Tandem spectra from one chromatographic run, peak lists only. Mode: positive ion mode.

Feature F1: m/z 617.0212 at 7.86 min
209.057 38 | 322.114 95 | 323.096 17 | 393.185 40 | 409.207 31 | 421.231 100 | 524.977 22 | 555.001 39 | 563.174 16 | 571.905 53 |
572.872 18 | 584.938 25 | 597.153 38 | 597.907 58 | 598.222 41 | 598.964 70 | 599.167 25 | 600.075 52

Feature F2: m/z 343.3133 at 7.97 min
150.928 2 | 240.205 100 | 241.261 11 | 281.974 3 | 284.146 4 | 285.085 3 | 308.293 5 | 309.921 8 | 324.166 3 | 325.134 3 |
325.891 2 | 326.228 28 | 327.257 3

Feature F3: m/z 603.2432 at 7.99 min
261.095 6 | 290.984 4 | 297.032 5 | 328.957 4 | 357.050 22 | 357.976 3 | 541.029 22 | 542.063 11 | 543.052 4 | 567.146 5 |
570.070 7 | 570.533 3 | 570.952 10 | 584.181 9 | 584.974 100 | 585.993 22 | 587.021 11 | 601.273 5

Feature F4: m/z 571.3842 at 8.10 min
496.976 3 | 511.022 29 | 512.025 12 | 539.008 20 | 540.023 6 | 540.984 6 | 541.961 2 | 555.977 100 | 556.957 32 | 558.001 9

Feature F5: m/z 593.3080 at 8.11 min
503.978 8 | 516.977 9 | 532.983 18 | 533.946 22 | 534.990 9 | 543.946 9 | 546.918 47 | 547.966 19 | 557.301 16 | 560.977 37 |
561.965 76 | 562.933 75 | 563.915 24 | 564.974 100 | 566.013 38 | 574.953 14 | 577.248 23 | 577.915 39

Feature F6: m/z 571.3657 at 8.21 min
511.020 28 | 512.019 9 | 513.016 3 | 538.994 17 | 539.993 6 | 541.017 7 | 553.160 4 | 555.979 100 | 556.994 36 | 557.998 8

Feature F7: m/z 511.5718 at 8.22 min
185.065 3 | 214.077 53 | 215.096 10 | 232.117 8 | 280.169 2 | 365.200 3 | 382.216 2 | 383.204 4 | 400.265 7 | 493.352 5 |
494.272 100 | 495.251 28 | 496.255 4

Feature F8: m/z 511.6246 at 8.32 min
185.076 2 | 214.069 59 | 215.056 10 | 232.129 8 | 285.092 4 | 298.220 3 | 381.184 2 | 383.234 2 | 400.269 7 | 401.287 3 |
476.231 2 | 493.309 10 | 494.263 100 | 495.276 30 | 496.184 3 | 496.387 3

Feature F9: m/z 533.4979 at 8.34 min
301.185 9 | 306.106 4 | 320.229 5 | 363.116 9 | 386.286 13 | 387.260 42 | 388.305 12 | 404.300 4 | 405.255 88 | 406.223 24 |
472.253 6 | 488.281 100 | 489.294 31 | 490.361 6 | 514.237 4 | 515.083 10 | 516.265 71 | 517.289 30

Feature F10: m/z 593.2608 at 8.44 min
214.112 20 | 215.056 10 | 232.122 52 | 233.171 39 | 360.214 48 | 361.227 11 | 445.273 15 | 547.023 25 | 548.005 12 | 561.954 23 |
562.933 29 | 563.972 100 | 564.997 34 | 573.238 28 | 574.262 73 | 575.242 40 | 576.970 19 | 577.227 16

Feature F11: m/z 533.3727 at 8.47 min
320.122 7 | 386.311 11 | 387.251 42 | 388.294 11 | 405.294 81 | 406.268 16 | 421.166 12 | 487.297 6 | 488.267 100 | 489.268 38 |
490.247 10 | 500.254 15 | 503.038 5 | 513.343 15 | 514.289 11 | 515.092 10 | 516.236 84 | 517.297 22

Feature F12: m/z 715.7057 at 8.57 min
350.110 4 | 399.153 10 | 417.164 21 | 500.181 20 | 501.240 10 | 528.156 18 | 545.220 100 | 546.180 25 | 547.156 4 | 569.311 9 |
570.273 4 | 587.314 6 | 670.357 12 | 671.334 6 | 679.341 11 | 680.380 6 | 697.391 18 | 698.329 14

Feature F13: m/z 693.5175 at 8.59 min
232.105 5 | 283.080 6 | 292.069 3 | 343.144 2 | 487.066 2 | 488.233 6 | 489.229 2 | 505.195 97 | 506.210 29 | 507.284 5 |
523.222 100 | 524.240 32 | 640.222 2 | 657.376 38 | 658.354 16 | 659.245 3 | 675.384 77 | 676.356 33

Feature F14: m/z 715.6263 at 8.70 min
350.113 11 | 437.182 49 | 489.191 31 | 545.202 50 | 547.247 26 | 567.331 54 | 568.294 11 | 585.304 43 | 586.289 18 | 668.322 49 |
669.397 28 | 670.371 15 | 677.366 11 | 678.267 13 | 695.369 48 | 696.318 100 | 697.313 43 | 698.347 21

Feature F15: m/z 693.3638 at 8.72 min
505.219 19 | 506.168 6 | 507.262 4 | 517.220 100 | 518.206 31 | 519.214 17 | 521.171 3 | 523.233 17 | 536.148 3 | 650.307 6 |
655.337 10 | 656.337 7 | 657.311 7 | 673.363 38 | 674.321 21 | 675.275 19 | 675.410 3 | 676.391 4

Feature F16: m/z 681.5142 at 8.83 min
283.076 9 | 301.061 11 | 343.061 43 | 361.104 48 | 362.061 8 | 505.189 8 | 555.312 8 | 559.141 8 | 618.940 9 | 619.304 9 |
621.144 100 | 622.131 29 | 638.307 8 | 644.214 8 | 661.343 26 | 662.281 22 | 663.238 22 | 665.293 52

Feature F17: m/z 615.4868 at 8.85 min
261.055 11 | 336.158 11 | 407.157 36 | 408.220 13 | 469.278 28 | 486.277 11 | 487.318 49 | 488.274 10 | 570.295 100 | 571.296 17 |
572.189 10 | 582.039 10 | 596.005 16 | 597.170 21 | 598.254 78 | 598.956 18 | 599.150 13 | 599.393 11

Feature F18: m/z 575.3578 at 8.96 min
376.247 7 | 401.299 18 | 402.331 11 | 407.233 4 | 429.299 20 | 447.280 48 | 448.255 19 | 530.295 65 | 531.274 26 | 542.022 5 |
543.012 100 | 544.004 21 | 544.997 5 | 547.259 6 | 556.046 4 | 557.102 7 | 558.226 46 | 559.289 16

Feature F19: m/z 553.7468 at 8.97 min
200.105 7 | 201.007 12 | 218.048 20 | 318.239 62 | 319.179 6 | 336.219 13 | 354.239 13 | 437.333 8 | 465.230 68 | 466.237 18 |
503.059 23 | 504.035 7 | 521.083 100 | 522.068 27 | 523.101 8 | 535.146 25 | 536.180 36 | 537.141 11

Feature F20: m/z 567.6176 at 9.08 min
214.091 18 | 215.046 4 | 232.063 22 | 290.273 5 | 318.205 100 | 319.201 15 | 336.182 6 | 354.185 2 | 421.255 9 | 436.754 2 |
437.051 2 | 439.363 2 | 456.303 3 | 532.303 3 | 549.301 7 | 550.258 72 | 551.239 21 | 552.257 2

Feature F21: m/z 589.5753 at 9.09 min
325.071 7 | 330.231 15 | 357.174 9 | 375.192 8 | 421.241 10 | 442.332 18 | 443.327 39 | 444.225 8 | 461.276 64 | 462.271 17 |
528.245 10 | 544.294 81 | 545.255 20 | 546.340 7 | 571.246 6 | 572.260 100 | 573.230 28 | 574.269 10

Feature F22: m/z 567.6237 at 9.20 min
214.076 20 | 215.006 6 | 232.089 14 | 318.228 100 | 319.221 17 | 336.275 3 | 354.172 5 | 421.227 7 | 422.303 3 | 437.189 4 |
466.223 5 | 532.254 5 | 548.163 3 | 549.268 14 | 550.262 51 | 551.229 16 | 551.930 7 | 552.444 3

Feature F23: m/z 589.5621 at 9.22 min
308.018 12 | 330.214 15 | 442.324 23 | 443.300 40 | 461.313 86 | 462.310 27 | 542.140 12 | 544.289 93 | 545.322 39 | 553.317 11 |
556.044 19 | 557.016 16 | 558.030 100 | 570.129 19 | 571.245 36 | 571.957 14 | 572.284 99 | 573.187 36

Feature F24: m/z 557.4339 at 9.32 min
513.084 7 | 514.063 3 | 525.067 38 | 526.033 35 | 527.035 11 | 539.045 100 | 540.014 33 | 540.996 6

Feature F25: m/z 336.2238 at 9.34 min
113.063 6 | 153.020 100 | 159.084 5 | 168.019 8 | 170.086 27 | 183.026 7 | 196.030 6 | 219.142 13 | 222.981 8 | 235.960 10 |
237.041 6 | 280.133 37 | 280.995 8 | 289.209 6 | 292.163 10 | 317.202 9 | 319.182 12 | 328.116 9

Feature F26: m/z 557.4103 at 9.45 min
273.013 4 | 287.051 7 | 513.028 6 | 525.026 36 | 526.020 33 | 527.016 9 | 539.025 100 | 540.026 35 | 541.047 7 | 542.011 3

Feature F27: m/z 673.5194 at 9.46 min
214.152 9 | 247.099 21 | 301.078 10 | 398.287 12 | 426.284 12 | 442.267 14 | 509.236 10 | 511.271 18 | 517.180 45 | 518.132 18 |
636.363 9 | 637.424 9 | 638.360 10 | 639.314 9 | 654.371 49 | 655.352 75 | 656.333 100 | 657.310 44

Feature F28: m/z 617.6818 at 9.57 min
214.043 13 | 232.081 27 | 261.233 39 | 283.109 13 | 317.218 17 | 335.296 11 | 358.177 11 | 377.181 8 | 386.203 20 | 388.302 11 |
451.152 10 | 453.322 8 | 471.327 14 | 582.234 8 | 599.261 19 | 600.269 100 | 601.289 28 | 602.282 17

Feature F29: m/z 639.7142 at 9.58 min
382.309 15 | 405.137 9 | 407.167 11 | 409.334 9 | 492.343 9 | 493.295 27 | 494.322 20 | 495.292 28 | 511.280 53 | 512.252 29 |
513.304 68 | 594.319 64 | 595.270 26 | 596.316 100 | 597.261 13 | 622.285 69 | 623.206 16 | 624.308 52

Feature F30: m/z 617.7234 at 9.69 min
232.077 20 | 261.267 35 | 317.281 10 | 360.334 9 | 386.201 14 | 388.238 16 | 400.310 10 | 401.208 15 | 471.284 19 | 489.282 11 |
529.193 18 | 572.284 9 | 583.211 10 | 598.184 12 | 599.325 32 | 600.332 61 | 601.249 100 | 602.252 24

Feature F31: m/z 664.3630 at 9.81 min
343.087 63 | 344.054 11 | 463.056 9 | 467.106 7 | 483.077 8 | 485.076 7 | 527.070 27 | 531.163 21 | 532.104 7 | 551.260 9 |
591.157 8 | 603.142 100 | 604.135 33 | 605.112 10 | 606.240 20 | 607.246 11 | 646.274 74 | 647.269 22

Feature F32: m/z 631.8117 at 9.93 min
214.090 22 | 215.033 16 | 232.088 64 | 275.206 64 | 283.000 11 | 331.276 21 | 372.241 18 | 400.239 31 | 402.294 14 | 467.266 19 |
485.287 31 | 503.335 14 | 595.389 11 | 596.230 22 | 613.326 55 | 614.273 100 | 615.298 40 | 616.256 38

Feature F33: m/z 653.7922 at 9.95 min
396.236 16 | 407.144 17 | 442.280 10 | 506.218 10 | 507.294 39 | 508.305 26 | 509.317 44 | 511.272 8 | 525.304 66 | 526.270 13 |
527.313 69 | 608.322 53 | 609.400 25 | 610.309 100 | 611.351 11 | 636.324 47 | 637.331 19 | 638.281 47

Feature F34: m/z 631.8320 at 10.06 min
232.094 48 | 275.233 46 | 331.247 16 | 336.119 15 | 382.362 8 | 386.142 9 | 392.169 9 | 400.293 15 | 402.321 12 | 467.224 9 |
485.287 15 | 487.347 8 | 596.280 9 | 612.248 23 | 613.290 49 | 614.293 100 | 615.337 34 | 616.258 27

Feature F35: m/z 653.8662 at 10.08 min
402.388 12 | 407.146 15 | 423.278 10 | 507.333 36 | 508.317 29 | 509.302 36 | 513.300 15 | 525.332 65 | 526.356 24 | 527.310 47 |
608.303 85 | 609.361 41 | 610.267 56 | 634.294 40 | 635.385 16 | 636.289 100 | 637.244 31 | 638.302 50

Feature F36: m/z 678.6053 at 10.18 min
352.162 4 | 503.310 3 | 507.245 5 | 508.191 3 | 563.294 5 | 565.239 9 | 566.424 3 | 592.344 4 | 620.307 100 | 621.267 32 |
622.295 7 | 634.250 4 | 635.347 2 | 658.430 12 | 659.445 7 | 660.306 96 | 661.274 39 | 662.365 8

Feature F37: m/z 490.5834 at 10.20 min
189.051 3 | 292.052 2 | 349.370 2 | 361.126 2 | 401.234 2 | 429.354 2 | 436.260 2 | 439.217 5 | 447.303 14 | 453.151 3 |
454.264 19 | 455.303 11 | 456.320 3 | 457.243 2 | 471.254 100 | 472.239 60 | 473.244 43 | 474.249 5

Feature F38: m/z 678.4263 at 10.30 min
232.090 12 | 418.318 7 | 446.287 10 | 533.269 17 | 551.286 25 | 552.289 9 | 563.304 10 | 620.286 52 | 621.280 17 | 634.330 35 |
635.353 12 | 642.333 9 | 658.363 57 | 659.365 86 | 660.333 100 | 661.321 29 | 662.336 34 | 663.300 7

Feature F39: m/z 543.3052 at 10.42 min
242.982 13 | 244.141 3 | 272.012 100 | 273.045 14 | 285.109 7 | 393.347 4 | 409.285 13 | 410.293 4 | 493.981 3 | 497.111 15 |
498.022 7 | 510.087 4 | 511.048 15 | 512.060 4 | 524.115 12 | 525.060 78 | 526.043 27 | 527.049 5

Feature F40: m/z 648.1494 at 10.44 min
218.140 10 | 222.017 3 | 236.083 3 | 322.123 40 | 323.201 6 | 324.095 3 | 336.142 4 | 340.116 12 | 377.355 5 | 378.243 3 |
417.175 9 | 435.250 24 | 467.294 3 | 500.300 3 | 535.249 100 | 536.235 26 | 628.290 9 | 629.323 11

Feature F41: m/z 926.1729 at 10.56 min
314.233 2 | 399.232 7 | 427.205 3 | 445.212 3 | 499.247 15 | 500.262 2 | 584.294 5 | 585.381 3 | 612.284 100 | 613.237 27

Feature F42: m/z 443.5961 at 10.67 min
153.080 2 | 167.066 66 | 168.056 6 | 169.120 2 | 195.092 5 | 223.096 4 | 315.184 2 | 343.193 2 | 393.364 2 | 411.344 2 |
425.308 100 | 426.320 29 | 427.317 5

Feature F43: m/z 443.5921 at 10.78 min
152.951 3 | 167.065 56 | 168.053 8 | 169.004 4 | 195.037 4 | 223.057 3 | 237.187 2 | 343.199 3 | 424.334 3 | 425.293 100 |
426.279 24 | 427.211 5

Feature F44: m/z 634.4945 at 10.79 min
218.032 12 | 291.208 11 | 308.142 24 | 335.168 17 | 336.147 66 | 337.098 11 | 354.170 8 | 384.247 14 | 402.274 10 | 421.227 46 |
449.224 20 | 491.226 8 | 521.205 87 | 522.240 27 | 549.239 48 | 615.314 21 | 617.308 100 | 618.291 20

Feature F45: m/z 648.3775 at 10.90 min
218.084 18 | 250.099 9 | 322.119 26 | 336.160 57 | 337.142 14 | 340.040 7 | 354.078 9 | 363.154 8 | 435.226 78 | 436.228 17 |
463.222 100 | 464.201 16 | 479.155 6 | 535.209 96 | 536.233 17 | 537.260 6 | 549.251 42 | 620.260 8

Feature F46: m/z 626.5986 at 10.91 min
186.191 9 | 196.093 100 | 197.069 17 | 210.098 16 | 214.115 97 | 215.118 10 | 232.121 11 | 315.155 7 | 385.268 16 | 413.190 42 |
414.218 10 | 427.288 8 | 431.215 20 | 485.281 9 | 513.253 40 | 514.176 7 | 598.282 61 | 599.322 24

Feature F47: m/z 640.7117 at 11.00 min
186.095 5 | 196.112 100 | 197.088 6 | 213.818 4 | 214.124 41 | 215.074 4 | 314.138 6 | 414.247 3 | 427.216 31 | 428.127 6 |
445.184 2 | 527.275 38 | 528.312 8 | 529.260 4 | 540.303 2 | 603.527 2 | 612.306 19 | 613.265 5

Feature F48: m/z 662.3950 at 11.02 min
196.108 4 | 218.080 14 | 219.073 2 | 236.054 5 | 322.194 2 | 336.153 100 | 337.132 17 | 354.201 9 | 449.244 27 | 450.103 3 |
450.326 4 | 467.242 2 | 549.250 81 | 550.273 20 | 642.384 3 | 643.361 2 | 644.397 3

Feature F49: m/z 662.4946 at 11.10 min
218.078 13 | 236.029 4 | 336.159 100 | 337.109 14 | 338.131 5 | 354.171 9 | 449.237 34 | 450.216 6 | 467.294 3 | 549.265 94 |
550.250 25 | 551.240 4

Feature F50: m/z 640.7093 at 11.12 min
186.127 5 | 196.084 100 | 197.081 12 | 214.131 61 | 215.096 10 | 314.146 7 | 427.245 22 | 428.270 3 | 445.121 2 | 527.271 46 |
528.305 12 | 529.328 3 | 612.301 19 | 613.268 3

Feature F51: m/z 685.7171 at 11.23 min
196.091 13 | 197.122 3 | 214.052 5 | 427.235 4 | 527.296 2 | 640.332 100 | 641.300 31

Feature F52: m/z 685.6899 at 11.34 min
196.115 11 | 214.125 4 | 427.233 4 | 527.349 2 | 612.293 3 | 640.306 100 | 641.258 30 | 642.279 5

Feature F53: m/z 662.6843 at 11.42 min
218.102 18 | 219.179 2 | 336.140 96 | 337.125 18 | 338.130 5 | 354.148 11 | 412.264 5 | 430.296 4 | 449.244 32 | 450.257 6 |
467.201 6 | 501.354 3 | 549.250 100 | 550.217 28 | 551.246 6 | 555.254 3 | 573.229 3 | 644.395 5

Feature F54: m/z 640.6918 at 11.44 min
186.117 6 | 196.109 100 | 197.127 14 | 214.132 45 | 215.069 6 | 314.129 7 | 427.236 33 | 428.106 5 | 428.294 3 | 444.946 6 |
445.289 3 | 527.299 42 | 528.226 16 | 537.404 2 | 540.165 2 | 612.253 16 | 613.353 6 | 624.324 2

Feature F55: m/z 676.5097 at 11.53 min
218.100 14 | 232.114 5 | 236.075 4 | 336.174 100 | 337.142 19 | 350.181 45 | 351.248 11 | 354.166 11 | 368.144 5 | 449.253 17 |
450.243 4 | 463.227 31 | 464.215 8 | 549.278 47 | 550.258 13 | 563.283 97 | 564.273 20 | 565.245 5

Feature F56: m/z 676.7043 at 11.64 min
218.083 17 | 232.084 9 | 336.149 100 | 337.120 13 | 338.165 5 | 350.166 61 | 351.118 10 | 354.136 14 | 368.159 6 | 449.230 22 |
463.202 26 | 464.261 7 | 533.334 3 | 549.289 50 | 550.272 4 | 563.265 93 | 564.249 30 | 565.321 7

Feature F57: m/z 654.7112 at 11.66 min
186.129 3 | 196.104 84 | 197.162 6 | 210.138 100 | 211.130 8 | 214.073 40 | 215.123 3 | 228.109 37 | 229.098 8 | 314.149 8 |
427.213 11 | 441.260 28 | 527.251 23 | 528.199 10 | 541.257 36 | 542.188 8 | 626.347 20 | 627.341 4

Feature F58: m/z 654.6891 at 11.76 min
186.139 6 | 196.108 86 | 197.097 6 | 200.044 7 | 210.116 100 | 211.088 12 | 214.103 49 | 215.092 5 | 228.144 25 | 314.180 7 |
427.232 17 | 441.264 25 | 527.305 29 | 528.253 8 | 541.299 45 | 542.292 16 | 626.319 19 | 627.408 5

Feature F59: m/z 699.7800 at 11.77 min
196.107 7 | 210.131 12 | 211.091 3 | 214.135 3 | 228.138 3 | 441.330 2 | 541.320 4 | 626.312 2 | 654.344 100 | 655.288 33 |
656.314 5

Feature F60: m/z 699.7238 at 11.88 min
196.094 6 | 210.159 10 | 214.114 3 | 228.125 2 | 441.262 2 | 654.301 100 | 655.312 22 | 656.315 5

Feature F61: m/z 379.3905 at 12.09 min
143.078 21 | 145.064 27 | 157.111 23 | 159.097 40 | 171.094 40 | 197.124 20 | 199.133 34 | 225.181 20 | 239.163 29 | 253.152 100 |
255.154 21 | 271.183 19 | 281.220 21 | 293.206 30 | 295.163 95 | 297.193 18 | 309.197 92 | 323.274 23

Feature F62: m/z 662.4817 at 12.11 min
196.032 3 | 218.096 13 | 219.043 2 | 236.109 5 | 336.145 96 | 337.164 18 | 338.134 5 | 354.167 12 | 449.242 32 | 450.250 10 |
467.229 5 | 549.247 100 | 550.288 20 | 551.274 4 | 562.312 2 | 654.327 5

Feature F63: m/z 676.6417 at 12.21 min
218.117 14 | 232.178 9 | 236.068 4 | 336.140 98 | 337.116 15 | 350.155 59 | 351.184 12 | 354.184 9 | 368.138 5 | 449.244 11 |
463.238 32 | 464.230 6 | 549.233 39 | 550.243 12 | 563.271 100 | 564.213 24 | 565.303 4 | 668.247 4

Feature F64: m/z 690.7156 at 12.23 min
218.093 6 | 232.130 16 | 233.138 4 | 250.166 4 | 336.183 49 | 337.176 11 | 350.184 99 | 351.168 19 | 368.206 9 | 463.257 32 |
464.277 7 | 477.256 20 | 478.247 4 | 563.297 100 | 564.237 22 | 565.339 5 | 577.266 54 | 578.261 16

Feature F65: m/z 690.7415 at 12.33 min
218.092 8 | 232.109 22 | 236.041 3 | 250.044 5 | 336.133 50 | 337.158 8 | 350.151 100 | 351.152 20 | 354.070 4 | 368.147 12 |
463.221 23 | 464.231 6 | 477.256 15 | 478.200 3 | 563.264 78 | 564.247 26 | 577.253 65 | 578.287 19

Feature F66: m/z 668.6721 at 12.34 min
196.080 19 | 197.143 3 | 200.181 8 | 210.125 100 | 211.111 10 | 214.130 10 | 228.127 32 | 229.119 3 | 328.141 4 | 441.221 19 |
455.255 11 | 459.268 3 | 541.288 28 | 542.210 11 | 555.295 17 | 556.286 4 | 640.159 5 | 640.429 5

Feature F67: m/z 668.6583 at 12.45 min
196.134 21 | 200.060 8 | 210.140 100 | 211.171 14 | 214.105 10 | 228.116 36 | 229.118 4 | 314.118 4 | 328.168 4 | 337.114 4 |
441.249 19 | 442.252 6 | 455.130 7 | 459.129 4 | 541.233 28 | 542.274 10 | 555.275 17 | 640.343 8

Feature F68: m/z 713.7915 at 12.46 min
210.139 21 | 211.079 4 | 214.106 3 | 228.126 6 | 441.251 3 | 459.316 2 | 541.291 4 | 640.378 8 | 668.371 100 | 669.292 27 |
670.374 5 | 696.115 3 | 696.348 6

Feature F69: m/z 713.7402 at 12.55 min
210.099 16 | 214.114 3 | 228.105 5 | 441.305 5 | 541.302 3 | 542.255 2 | 668.366 100 | 669.294 33 | 696.514 2

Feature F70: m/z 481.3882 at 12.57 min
355.195 100 | 356.168 18 | 357.182 15 | 365.291 3 | 367.054 2 | 421.215 3 | 435.287 11 | 436.215 2 | 451.258 2 | 462.275 3 |
463.202 3 | 464.383 6 | 465.305 6

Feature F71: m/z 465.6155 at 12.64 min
198.986 3 | 256.217 3 | 339.205 3 | 355.042 3 | 356.270 3 | 380.201 2 | 384.958 2 | 418.234 3 | 419.197 3 | 421.209 8 |
429.274 4 | 435.222 3 | 438.424 3 | 446.205 6 | 446.833 3 | 447.270 100 | 448.246 32 | 449.289 10

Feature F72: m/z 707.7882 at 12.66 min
269.164 8 | 295.189 7 | 377.385 8 | 399.266 13 | 400.346 7 | 405.291 22 | 417.302 56 | 418.283 17 | 435.290 100 | 436.279 19 |
453.283 14 | 454.219 10 | 631.376 7 | 671.443 6 | 688.840 7 | 689.380 65 | 690.346 18 | 705.547 5

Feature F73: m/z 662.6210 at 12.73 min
335.183 10 | 336.140 53 | 348.176 34 | 349.211 9 | 434.275 56 | 435.262 14 | 449.241 37 | 462.255 100 | 463.283 25 | 464.293 10 |
530.283 24 | 548.315 78 | 549.287 76 | 550.246 19 | 563.266 16 | 576.269 80 | 577.275 21 | 634.371 17

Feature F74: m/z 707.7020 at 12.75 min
350.201 19 | 377.214 14 | 399.333 20 | 405.295 25 | 417.335 71 | 418.306 25 | 435.295 100 | 436.318 24 | 453.320 15 | 578.285 41 |
579.295 14 | 663.377 22 | 671.502 13 | 688.458 14 | 689.075 20 | 689.451 65 | 690.405 38 | 705.349 61

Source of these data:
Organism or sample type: Fungi
Instrument: amaZon X
Preparation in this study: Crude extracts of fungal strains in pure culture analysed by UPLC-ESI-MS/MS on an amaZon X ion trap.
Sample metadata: method: UPLC-ESI-MS/MS, amaZon X; setting: root endosphere isolate; material: crude extract of pure fungal culture
Dataset: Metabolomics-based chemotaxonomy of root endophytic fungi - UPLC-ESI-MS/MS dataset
